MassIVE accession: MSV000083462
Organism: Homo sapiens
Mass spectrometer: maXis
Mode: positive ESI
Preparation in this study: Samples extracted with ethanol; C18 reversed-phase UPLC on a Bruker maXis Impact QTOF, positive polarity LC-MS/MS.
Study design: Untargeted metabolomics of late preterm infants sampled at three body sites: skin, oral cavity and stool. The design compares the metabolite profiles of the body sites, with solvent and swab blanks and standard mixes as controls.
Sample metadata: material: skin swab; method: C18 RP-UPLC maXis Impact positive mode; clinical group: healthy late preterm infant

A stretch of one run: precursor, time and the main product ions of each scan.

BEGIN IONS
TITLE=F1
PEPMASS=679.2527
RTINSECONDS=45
367.1422 4
366.1382 24
365.1349 100
339.1129 4
338.1075 12
337.1035 45
END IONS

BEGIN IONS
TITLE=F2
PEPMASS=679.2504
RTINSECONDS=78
367.1436 3
366.1386 23
365.1360 100
338.1081 13
337.1049 46
END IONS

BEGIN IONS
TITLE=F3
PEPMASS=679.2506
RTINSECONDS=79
367.1407 5
366.1405 20
365.1364 100
338.1098 8
337.1040 45
END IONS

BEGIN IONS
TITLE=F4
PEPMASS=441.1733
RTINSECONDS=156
441.1728 100
279.0981 5
259.0709 5
233.0766 12
185.0442 5
END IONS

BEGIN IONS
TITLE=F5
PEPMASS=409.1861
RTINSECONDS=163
409.1854 100
407.1871 13
392.1942 6
391.1949 30
149.0602 5
END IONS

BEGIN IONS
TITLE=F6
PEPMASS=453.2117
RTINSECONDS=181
453.2126 48
451.2167 100
440.1772 4
394.2148 6
393.2144 16
301.1049 4
279.1242 4
231.0567 3
175.0786 5
167.0715 4
END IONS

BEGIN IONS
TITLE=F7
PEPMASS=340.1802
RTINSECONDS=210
340.1830 17
338.1767 13
338.1083 37
337.6742 36
321.1736 14
263.0813 18
245.0723 18
215.0588 11
181.0550 13
163.0759 82
105.0350 100
END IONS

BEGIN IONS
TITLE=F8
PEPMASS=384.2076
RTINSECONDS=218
384.2053 100
382.2289 27
381.7000 42
249.1089 17
218.0991 16
89.0609 17
END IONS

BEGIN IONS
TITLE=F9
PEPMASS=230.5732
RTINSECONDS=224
216.0274 7
215.0236 84
198.0159 7
197.0133 63
181.0388 4
179.0024 33
163.0285 6
160.9924 15
150.0639 6
149.0605 58
145.0173 3
119.0021 3
117.0019 4
106.0383 13
105.0351 100
95.0500 11
77.0405 8
END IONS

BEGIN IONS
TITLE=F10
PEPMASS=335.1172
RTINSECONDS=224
286.0698 5
285.0661 51
268.0582 5
267.0565 33
249.0442 9
233.0353 3
230.0714 100
225.0670 8
216.0275 5
215.0239 55
207.0551 14
198.0166 3
197.0137 38
181.0397 14
179.0030 22
163.0285 20
160.9927 9
150.0639 5
149.0602 23
145.0178 10
106.0372 4
105.0346 74
END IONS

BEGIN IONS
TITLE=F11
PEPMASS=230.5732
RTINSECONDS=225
216.0275 6
215.0242 60
198.0164 4
197.0131 46
179.0032 25
163.0291 4
160.9910 12
150.0637 7
149.0605 55
119.0024 3
106.0381 8
105.0349 100
95.0498 9
77.0399 5
END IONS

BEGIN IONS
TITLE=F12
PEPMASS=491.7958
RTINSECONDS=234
367.1217 14
334.1016 15
303.1432 15
303.0350 25
301.1024 15
285.0636 19
283.1544 24
279.1613 23
279.1182 14
233.0785 29
215.0283 24
177.1134 34
166.0919 22
149.0589 14
144.0810 17
134.0890 19
133.0857 92
124.0802 48
105.0357 15
102.0684 36
89.0609 100
END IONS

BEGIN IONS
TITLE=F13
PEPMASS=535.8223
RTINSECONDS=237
533.3112 12
477.2417 11
347.1673 8
338.1181 8
337.1092 24
325.1313 15
277.1027 13
233.0751 12
221.1396 11
177.1145 84
175.0981 10
166.0917 32
155.0996 11
149.0634 9
144.0789 40
134.0930 9
133.0871 100
124.0822 15
89.0613 51
END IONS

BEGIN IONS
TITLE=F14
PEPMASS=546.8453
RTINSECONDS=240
338.1123 21
337.1074 100
233.0793 18
177.1125 4
133.0873 5
89.0611 4
END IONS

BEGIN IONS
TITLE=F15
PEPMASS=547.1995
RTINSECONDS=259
339.1157 4
338.1128 23
337.1075 100
335.1853 5
233.0803 16
END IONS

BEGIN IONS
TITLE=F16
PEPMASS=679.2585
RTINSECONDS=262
366.1418 20
365.1993 5
365.1379 100
338.1107 9
337.1066 48
335.1919 3
END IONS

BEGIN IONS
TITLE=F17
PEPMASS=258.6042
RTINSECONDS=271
216.0284 5
215.0234 43
211.0293 3
197.0131 29
179.0030 19
164.0808 6
163.0761 40
160.9910 8
106.0382 10
105.0347 100
95.0505 5
END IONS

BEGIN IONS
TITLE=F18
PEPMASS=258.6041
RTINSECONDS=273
216.0276 3
215.0234 46
211.0287 4
197.0129 30
179.0027 14
164.0795 6
163.0765 37
160.9918 7
106.0384 12
105.0346 100
95.0498 5
END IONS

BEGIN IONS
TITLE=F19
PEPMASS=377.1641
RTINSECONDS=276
314.1020 3
313.0970 26
296.0891 6
295.0872 41
277.0778 8
259.1047 5
258.1028 100
255.0533 4
233.0346 4
216.0260 5
215.0237 56
209.0690 10
206.0885 12
197.0843 20
197.0129 38
191.0600 8
179.0022 21
160.9921 8
157.0527 3
145.0698 8
105.0345 20
END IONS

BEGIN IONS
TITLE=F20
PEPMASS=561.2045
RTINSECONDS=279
515.1995 3
342.0963 9
341.0922 68
325.1977 4
324.0869 17
323.1881 5
323.1454 3
323.0816 100
314.1020 7
313.0975 38
296.0898 7
295.0868 47
277.0764 6
262.1177 4
261.1114 16
255.0565 4
237.0465 5
219.0575 4
215.0242 29
197.0128 16
179.0018 12
160.9903 4
END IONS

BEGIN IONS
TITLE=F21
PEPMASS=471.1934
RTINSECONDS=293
471.1917 100
320.1082 4
319.1053 31
302.1005 13
301.0956 49
283.0850 13
281.0894 6
264.0862 15
263.0806 78
262.1135 19
261.1104 87
259.0928 28
246.0722 5
245.1364 7
245.0689 61
234.0819 6
233.0787 32
227.1272 20
227.0582 21
180.9897 4
147.0806 5
125.0942 7
END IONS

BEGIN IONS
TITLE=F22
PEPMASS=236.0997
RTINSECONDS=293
228.0621 8
227.0596 40
210.0537 6
209.0481 6
201.0428 10
189.0425 25
179.0302 6
175.0273 8
171.0326 13
163.0753 29
105.0342 100
95.0501 8
77.0409 11
END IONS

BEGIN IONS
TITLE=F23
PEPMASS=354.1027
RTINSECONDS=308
354.1021 100
352.2206 41
215.0222 77
105.0327 36
END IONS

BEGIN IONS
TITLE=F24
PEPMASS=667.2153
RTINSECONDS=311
622.0204 4
355.1053 4
354.1046 18
353.2302 4
353.0999 100
351.2115 3
338.1084 8
337.1053 55
END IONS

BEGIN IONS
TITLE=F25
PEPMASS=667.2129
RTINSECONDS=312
622.0342 6
354.1019 19
353.1007 100
338.1083 19
337.1052 71
END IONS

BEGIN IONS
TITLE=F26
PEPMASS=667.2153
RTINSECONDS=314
622.0239 3
609.2553 6
549.2372 3
355.1028 3
354.1039 18
353.0998 100
338.1083 18
337.1053 82
335.2199 3
335.1835 6
END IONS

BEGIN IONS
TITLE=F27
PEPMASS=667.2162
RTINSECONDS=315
622.0328 8
610.2599 7
609.2570 34
550.2353 6
549.2324 19
489.2090 13
429.1880 4
369.1690 4
354.1042 21
353.1978 6
353.0989 100
353.0368 4
347.1833 4
339.1174 4
338.1063 17
337.1046 82
335.1828 6
287.1639 7
228.1465 5
227.1436 19
169.1018 6
143.0726 4
END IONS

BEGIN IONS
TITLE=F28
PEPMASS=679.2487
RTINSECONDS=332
677.3827 4
676.3691 3
409.1641 3
385.1888 4
367.1421 4
366.1393 25
365.1359 100
338.1079 14
337.1034 49
END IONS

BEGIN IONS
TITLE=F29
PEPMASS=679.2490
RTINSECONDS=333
367.1381 4
366.1400 22
365.1363 100
338.1056 10
337.1034 49
END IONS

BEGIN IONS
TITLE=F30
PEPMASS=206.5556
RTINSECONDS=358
202.0177 10
197.0101 100
179.0004 67
160.9889 30
150.9844 20
117.0010 8
106.0368 7
105.0331 96
96.0538 8
95.0477 13
77.0405 13
56.9703 10
END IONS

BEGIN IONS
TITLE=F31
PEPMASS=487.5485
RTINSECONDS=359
476.1067 6
475.1047 28
389.0894 8
371.0779 10
345.0635 3
335.0965 6
334.0943 100
285.0627 6
267.0527 5
215.0211 8
197.0110 6
179.0011 3
150.0618 4
149.0587 45
105.0333 25
END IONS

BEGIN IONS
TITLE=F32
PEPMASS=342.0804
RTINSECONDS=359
284.0267 3
283.0237 21
265.0105 4
238.9980 21
230.9934 8
220.9888 4
212.9829 17
195.0088 11
194.9727 6
176.9980 4
168.9934 11
163.0740 6
150.9830 18
150.0617 6
149.0587 77
106.0363 8
105.0334 100
95.0491 4
77.0395 3
END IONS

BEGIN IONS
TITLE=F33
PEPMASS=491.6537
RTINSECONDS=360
476.1085 8
475.1052 28
389.0890 8
371.0786 13
345.0630 3
335.0972 13
334.0945 100
285.0628 7
267.0520 6
215.0211 9
197.0110 7
179.0005 4
150.0616 5
149.0587 52
105.0332 28
END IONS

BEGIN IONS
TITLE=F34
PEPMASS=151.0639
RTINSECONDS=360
149.0583 19
106.0377 16
105.0351 100
96.0527 3
95.0491 29
77.0394 21
END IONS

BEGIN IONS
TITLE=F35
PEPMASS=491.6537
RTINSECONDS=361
476.1078 8
475.1044 29
389.0884 8
371.0782 12
345.0627 3
335.0968 13
334.0941 100
285.0629 8
267.0518 6
215.0208 10
197.0106 6
179.0001 4
150.0620 6
149.0585 56
105.0333 31
END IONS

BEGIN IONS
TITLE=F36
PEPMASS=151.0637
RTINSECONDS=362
149.0584 18
106.0373 17
105.0350 100
96.0526 3
95.0491 30
77.0393 19
END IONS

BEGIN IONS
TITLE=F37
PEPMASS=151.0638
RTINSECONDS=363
149.0584 16
106.0383 15
105.0347 100
95.0489 28
77.0394 19
END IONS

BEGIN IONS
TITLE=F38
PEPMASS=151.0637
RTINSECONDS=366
149.0583 18
106.0381 16
105.0348 100
95.0489 26
77.0394 18
END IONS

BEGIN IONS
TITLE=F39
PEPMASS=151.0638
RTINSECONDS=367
149.0582 17
106.0373 14
105.0354 100
96.0522 4
95.0489 34
77.0392 20
END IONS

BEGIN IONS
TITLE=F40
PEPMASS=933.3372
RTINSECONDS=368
638.2357 3
637.2321 10
621.2233 11
620.2255 32
619.2213 100
469.0453 9
END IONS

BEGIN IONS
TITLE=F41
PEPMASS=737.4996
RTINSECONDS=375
737.4976 100
735.4696 3
735.3962 2
735.3223 3
734.4070 2
734.3129 5
674.2836 2
445.2090 2
427.1985 3
365.1297 2
337.0999 3
END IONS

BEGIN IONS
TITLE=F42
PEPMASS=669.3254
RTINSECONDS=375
669.3295 8
667.3657 3
622.0226 4
512.1675 3
511.1616 8
391.2347 9
389.2181 4
374.2272 6
373.2245 33
371.2077 16
355.2132 5
353.2018 6
353.0897 7
339.1049 3
338.1057 23
337.2301 4
337.1019 100
247.0803 5
233.0718 11
229.0748 5
215.0553 5
END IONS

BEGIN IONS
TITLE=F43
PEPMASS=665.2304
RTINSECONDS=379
373.2227 3
371.2061 4
353.1265 3
352.1208 19
351.1172 100
338.1042 10
337.1018 62
END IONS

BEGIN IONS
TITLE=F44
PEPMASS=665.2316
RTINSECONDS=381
352.1206 21
351.1175 100
338.1038 12
337.1019 70
END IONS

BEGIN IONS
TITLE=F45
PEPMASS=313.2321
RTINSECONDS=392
313.2321 13
150.0626 8
149.0583 100
105.0328 39
END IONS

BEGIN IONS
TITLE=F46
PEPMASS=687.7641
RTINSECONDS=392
685.4242 5
653.3293 3
647.2549 4
417.1673 4
387.1579 4
366.1338 7
365.1306 42
348.1556 4
347.1572 41
346.1824 19
345.1765 100
297.1287 4
291.0935 6
289.1168 6
END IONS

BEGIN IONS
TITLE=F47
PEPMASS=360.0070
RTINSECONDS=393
358.2595 11
357.2591 29
215.0189 8
197.0082 6
178.9979 4
164.0748 8
163.0731 100
106.0365 6
105.0325 90
END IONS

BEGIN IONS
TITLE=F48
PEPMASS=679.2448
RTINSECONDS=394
366.1354 14
365.1323 61
338.1047 21
337.1011 100
END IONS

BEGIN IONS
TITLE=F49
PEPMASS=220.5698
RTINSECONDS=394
216.0232 5
215.0193 100
197.0090 45
178.9987 26
168.9923 11
160.9858 19
150.9823 28
116.9998 7
106.0378 7
105.0323 69
95.0477 17
77.0395 6
END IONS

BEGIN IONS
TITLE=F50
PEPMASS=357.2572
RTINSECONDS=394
357.2570 63
164.0780 6
163.0732 100
106.0366 4
105.0325 85
END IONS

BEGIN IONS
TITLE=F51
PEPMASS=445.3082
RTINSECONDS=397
445.3087 100
443.3213 6
443.2742 3
197.0081 4
163.0725 10
149.0553 5
105.0323 14
END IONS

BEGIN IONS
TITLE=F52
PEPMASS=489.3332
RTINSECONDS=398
489.3353 100
487.3217 11
437.1864 7
419.1676 6
215.0211 5
178.9981 4
105.0331 6
END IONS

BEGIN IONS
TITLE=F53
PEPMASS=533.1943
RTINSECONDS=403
522.1449 10
521.1426 34
505.1386 6
504.1354 29
503.1320 100
400.1101 13
399.1069 57
381.0971 17
363.1265 12
362.1227 99
359.0734 5
341.0652 4
301.1049 38
295.0816 4
240.0872 6
215.0193 14
197.0093 10
179.0001 7
164.0760 12
163.0729 96
106.0359 8
105.0323 90
END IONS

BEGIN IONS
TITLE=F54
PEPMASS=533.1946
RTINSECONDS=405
522.1464 8
521.1413 31
505.1358 6
504.1355 30
503.1319 91
400.1101 13
399.1071 60
381.0963 16
363.1262 11
362.1229 87
359.0758 5
313.0912 4
301.1048 31
240.0877 5
215.0198 17
197.0098 11
178.9994 5
164.0758 11
163.0730 100
149.0574 6
106.0357 8
105.0325 90
END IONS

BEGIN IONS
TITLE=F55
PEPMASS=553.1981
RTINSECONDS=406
553.1974 100
432.1612 3
431.1618 16
334.0981 4
333.0912 18
193.0826 6
163.0735 2
150.0606 7
149.0574 74
106.0482 3
105.0322 7
END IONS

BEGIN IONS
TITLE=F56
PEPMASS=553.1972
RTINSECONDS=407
553.1975 100
432.1653 3
431.1622 14
362.1258 2
334.0920 3
333.0894 21
193.0836 3
163.0735 6
150.0613 4
149.0577 57
105.0324 7
END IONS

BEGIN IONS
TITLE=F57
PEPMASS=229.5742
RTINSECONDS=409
216.0212 10
215.0199 100
198.0140 3
197.0095 68
178.9996 25
163.0733 4
160.9908 16
106.0363 6
105.0332 64
95.0483 13
77.0370 3
56.9680 4
END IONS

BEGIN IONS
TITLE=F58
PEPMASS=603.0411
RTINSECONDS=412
495.2520 22
452.2322 8
451.2301 28
407.2040 20
366.1413 20
365.1341 100
291.2289 23
261.1078 15
247.2033 28
221.1350 12
177.1105 27
166.0891 17
165.0899 12
149.0933 12
147.0783 14
146.0928 14
144.0765 20
133.0853 77
124.0797 14
121.0645 33
102.0666 17
89.0595 29
END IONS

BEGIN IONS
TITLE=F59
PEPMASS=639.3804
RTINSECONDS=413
639.3763 100
637.6998 23
637.3677 21
636.8742 4
636.3714 6
495.2568 3
451.2268 7
407.2042 6
337.2040 3
291.2274 5
248.2101 3
247.2036 10
221.1368 2
188.1016 5
177.1084 8
166.0885 6
147.0790 2
144.0740 4
133.0848 16
124.0797 3
121.0639 7
89.0600 9
END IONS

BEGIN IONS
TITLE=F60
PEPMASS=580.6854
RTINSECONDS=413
580.6776 100
579.0063 56
578.6727 49
578.3748 4
495.2640 7
452.2370 3
451.2333 8
407.2083 7
363.1841 3
291.2351 8
247.2063 12
221.1397 3
177.1146 11
166.0927 5
165.0907 5
147.0799 5
144.0776 9
133.0873 18
124.0814 5
121.0658 11
102.0681 4
89.0621 12
END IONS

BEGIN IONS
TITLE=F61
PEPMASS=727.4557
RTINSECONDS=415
727.4467 100
725.4426 4
724.9411 7
724.4370 9
495.2639 1
451.2363 2
407.2102 2
291.2365 5
247.2097 7
221.1413 1
188.1059 1
177.1148 5
166.0927 2
165.0927 2
147.0824 2
146.0959 1
144.0787 3
133.0877 10
124.0822 2
121.0665 3
102.0690 2
89.0619 4
END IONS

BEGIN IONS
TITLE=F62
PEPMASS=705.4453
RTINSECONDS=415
703.4269 3
702.9266 6
702.4243 8
366.1451 18
365.1416 100
291.2352 4
247.2093 6
177.1143 5
133.0875 9
89.0618 4
END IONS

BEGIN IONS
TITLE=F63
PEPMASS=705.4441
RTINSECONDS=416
705.4366 100
703.4313 3
702.9306 6
702.4263 7
495.2679 1
451.2379 2
407.2141 2
366.1461 3
365.1431 17
291.2379 4
247.2104 5
221.1427 1
188.1077 1
177.1160 4
166.0935 2
165.0944 1
147.0824 2
144.0795 2
133.0885 8
124.0832 2
121.0669 2
89.0618 3
END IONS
